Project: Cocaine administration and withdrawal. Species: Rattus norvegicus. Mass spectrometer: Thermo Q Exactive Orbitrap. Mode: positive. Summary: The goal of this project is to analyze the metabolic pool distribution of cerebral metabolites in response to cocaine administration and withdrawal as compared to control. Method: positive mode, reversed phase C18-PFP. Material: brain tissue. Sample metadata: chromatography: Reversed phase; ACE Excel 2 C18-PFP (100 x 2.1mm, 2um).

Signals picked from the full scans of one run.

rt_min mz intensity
6.03 262.8 9.6e4
6.03 251.1 8.5e4
6.03 203.0 7.3e4
6.03 254.8 7.2e4
6.03 242.9 6.2e4
6.03 166.4 4.1e4
6.03 566.2 3.8e4
6.03 424.6 3.8e4
6.03 302.1 3.6e4
6.03 319.0 3.4e4
6.03 229.0 3.3e4
6.03 320.9 3.3e4
6.03 567.8 3.1e4
6.03 552.7 2.9e4
6.03 317.9 2.9e4
6.03 322.8 2.8e4
6.03 248.3 2.8e4
6.03 428.5 2.7e4
6.03 240.5 2.6e4
6.03 430.7 2.5e4
6.03 432.8 2.4e4
6.03 880.9 2.4e4
6.03 386.8 2.3e4
6.03 431.8 2.3e4
6.03 304.9 2.2e4
6.04 268.1 5.9e4
6.04 160.3 4.5e4
6.04 260.7 4.2e4
6.04 289.9 3.4e4
6.04 382.8 2.8e4
6.04 249.0 2.7e4
6.04 486.2 2.6e4
6.04 536.4 2.5e4
6.04 300.8 7.6e4
6.04 270.9 5.2e4
6.04 262.2 4.8e4
6.04 237.1 4.0e4
6.04 312.1 3.2e4
6.04 321.8 2.9e4
6.04 272.1 2.8e4
6.04 232.9 2.7e4
6.04 535.2 2.5e4
6.04 308.9 2.4e4
6.04 632.1 2.4e4
6.04 419.2 2.4e4
6.04 247.0 2.3e4
6.04 705.0 2.2e4
6.05 368.4 2.8e4
6.05 618.4 2.6e4
6.05 470.2 2.3e4
6.06 643.1 4.9e4
6.06 508.4 2.2e4
6.06 602.4 4.5e4
6.06 730.3 2.8e4
6.06 660.3 2.7e4
6.06 230.2 2.6e4
6.06 600.4 2.5e4
6.06 896.6 2.4e4
6.06 556.6 2.2e4
6.07 414.9 6.3e4
6.07 414.0 6.0e4
6.07 566.6 5.1e4
6.07 96.0 4.9e4
6.07 568.8 4.0e4
6.07 591.4 3.7e4
6.07 370.4 3.3e4
6.07 570.4 3.3e4
6.07 593.5 3.1e4
6.07 537.0 2.9e4
6.07 489.3 2.8e4
6.07 484.1 2.5e4
6.07 597.4 2.3e4
6.07 714.4 2.2e4
6.07 344.2 2.2e4
6.07 492.2 2.2e4
6.08 412.9 8.9e4
6.08 666.2 7.3e4
6.08 612.3 4.1e4
6.08 405.3 4.1e4
6.08 641.1 4.1e4
6.08 920.5 3.5e4
6.08 436.6 3.2e4
6.08 564.7 3.0e4
6.08 682.3 3.0e4
6.08 662.3 2.6e4
6.08 695.6 2.6e4
6.08 951.4 2.4e4
6.08 590.4 2.3e4
6.08 401.4 2.2e4
6.09 638.2 8.5e4
6.09 393.2 3.7e4
6.09 694.2 3.5e4
6.09 568.4 3.1e4
6.09 436.3 3.1e4
6.09 304.3 3.0e4
6.09 670.1 2.9e4
6.09 693.2 2.7e4
6.09 435.2 2.7e4
6.09 242.2 2.6e4
6.09 717.5 2.5e4
6.09 945.4 2.4e4
6.09 864.8 2.3e4
6.09 805.6 2.2e4
6.09 658.2 9.6e4
6.09 609.4 8.9e4
6.09 369.4 8.5e4
6.09 642.1 7.6e4
6.09 659.3 7.3e4
6.09 636.2 6.7e4
6.09 667.2 5.2e4
6.09 664.2 4.4e4
6.09 494.3 3.2e4
6.09 402.2 3.2e4
6.09 403.1 3.1e4
6.09 394.2 2.8e4
6.09 527.3 2.7e4
6.09 520.3 2.5e4
6.09 877.6 2.4e4
6.09 577.4 2.4e4
6.09 697.4 2.3e4
6.09 661.5 2.2e4
6.10 894.4 4.0e4
6.10 684.2 3.7e4
6.10 698.5 3.2e4
6.10 596.4 2.7e4
6.10 408.1 2.7e4
6.10 738.4 2.7e4
6.10 537.5 2.7e4
6.10 944.5 2.1e4
6.11 641.4 6.4e4
6.11 657.5 3.2e4
6.12 338.4 8.6e4
6.12 872.5 3.3e4
6.12 206.0 5.8e4
6.12 234.0 4.8e4
6.12 637.4 4.1e4
6.12 665.3 3.1e4
6.12 895.5 2.9e4
6.12 704.6 2.4e4
6.12 614.3 2.4e4
6.13 686.3 2.7e4
6.13 735.3 2.3e4
6.13 536.2 2.2e4
6.14 640.2 5.5e4
6.14 683.4 2.7e4
6.14 786.3 2.7e4
6.14 766.2 2.6e4
6.15 919.6 2.2e4
6.15 610.3 7.7e4
6.15 300.8 7.5e4
6.15 668.1 7.2e4
6.15 607.5 6.4e4
6.15 422.9 5.0e4
6.15 218.1 4.0e4
6.15 286.3 3.4e4
6.15 644.0 2.7e4
6.15 685.3 2.6e4
6.15 864.5 2.6e4
6.15 663.3 2.6e4
6.15 633.1 2.5e4
6.15 903.4 2.5e4
6.15 451.3 2.4e4
6.15 244.1 2.2e4
6.16 634.2 4.5e4
6.16 605.5 3.0e4
6.16 192.0 2.8e4
6.16 388.1 2.7e4
6.16 903.8 2.6e4
6.16 514.2 2.4e4
6.16 428.0 2.2e4
6.17 593.3 3.0e4
6.17 601.6 2.4e4
6.17 627.6 2.4e4
6.17 625.6 2.3e4
6.18 287.8 2.8e4
6.18 402.6 2.2e4
6.18 281.2 4.3e4
6.18 932.4 2.2e4
6.19 730.0 2.6e4
6.19 264.0 2.2e4
6.20 689.2 9.2e4
6.20 267.1 3.6e4
6.20 697.9 3.4e4
6.20 906.4 2.5e4
6.20 469.2 2.5e4
6.20 580.1 2.5e4
6.20 565.6 2.4e4
6.20 348.2 2.4e4
6.20 904.3 2.4e4
6.21 314.3 9.9e4
6.21 300.1 7.8e4
6.21 281.9 6.9e4
6.21 606.4 3.8e4
6.21 254.1 3.4e4
6.21 656.3 2.5e4
6.21 95.7 2.5e4
6.21 294.2 2.5e4
6.21 714.2 3.1e4
6.21 287.0 3.1e4
6.21 329.1 2.6e4
6.21 318.7 2.2e4
6.22 141.2 8.7e4
6.22 283.7 3.5e4
6.22 312.4 3.1e4
6.22 253.0 3.1e4
6.22 297.2 3.1e4
6.22 232.1 2.8e4
6.22 241.0 2.8e4
6.22 730.3 2.5e4
6.22 680.5 2.5e4
6.22 506.3 2.3e4
6.23 278.1 3.3e4
6.23 260.9 3.1e4
6.23 761.3 2.7e4
6.23 367.3 2.6e4
6.23 628.2 2.4e4
6.23 598.3 2.3e4
6.23 374.1 2.2e4
6.23 228.2 2.1e4
6.24 423.2 6.4e4
6.24 104.3 6.2e4
6.24 332.6 3.1e4
6.24 311.0 3.0e4
6.24 439.2 2.4e4
6.24 888.5 2.3e4
6.24 277.0 2.3e4
6.24 440.1 2.4e4
6.24 433.0 2.4e4
6.25 105.1 7.5e4
6.25 328.8 4.7e4
6.25 279.0 4.5e4
6.25 291.0 3.6e4
6.25 321.8 2.9e4
6.25 247.0 2.6e4
6.25 320.8 2.4e4
6.25 937.3 2.3e4
6.25 685.7 2.3e4
6.25 403.0 2.2e4
6.26 174.1 8.4e4
6.26 326.7 6.4e4
6.26 286.6 4.8e4
6.26 303.8 4.1e4
6.26 913.3 2.8e4
6.26 250.1 2.8e4
6.26 306.9 2.7e4
6.26 315.3 2.7e4
6.26 304.9 2.6e4
6.26 521.6 2.5e4
6.26 394.0 2.2e4
6.26 434.3 2.2e4
6.26 202.0 4.7e4
6.26 225.0 2.3e4
6.26 239.1 2.2e4
6.26 415.2 2.2e4
6.27 116.2 7.5e4
6.27 268.4 7.5e4
6.27 297.9 3.8e4
6.27 123.2 3.3e4
6.27 221.1 3.0e4
6.27 216.2 2.9e4
6.27 310.7 2.9e4
6.27 524.2 2.8e4
6.27 219.0 2.8e4
6.27 302.9 2.7e4
6.27 317.9 2.6e4
6.27 339.0 2.5e4
6.27 298.8 2.4e4
6.27 307.8 2.3e4
6.27 301.6 2.3e4
6.27 324.6 2.3e4
6.27 452.4 2.1e4
6.28 285.9 4.2e4
6.28 281.0 3.7e4
6.28 293.0 3.1e4
6.28 266.0 3.0e4
6.28 246.0 2.9e4
6.28 280.0 2.9e4
6.28 440.4 2.6e4
6.28 517.9 2.3e4
6.28 276.0 2.3e4
6.29 296.9 3.1e4
6.29 295.0 9.1e4
6.29 220.0 4.7e4
6.29 295.8 4.2e4
6.29 252.1 3.0e4
6.29 311.7 2.5e4
6.30 308.9 2.9e4
6.30 340.0 2.5e4
6.31 300.9 2.4e4
6.31 293.8 2.9e4
6.33 95.4 6.1e4
6.33 97.9 4.5e4
6.33 329.8 2.5e4
6.34 223.9 4.7e4
6.36 309.7 3.5e4
6.40 193.2 5.2e4
6.47 209.2 8.6e4
6.52 210.8 8.1e4
6.58 179.1 4.5e4
6.69 151.1 9.4e4
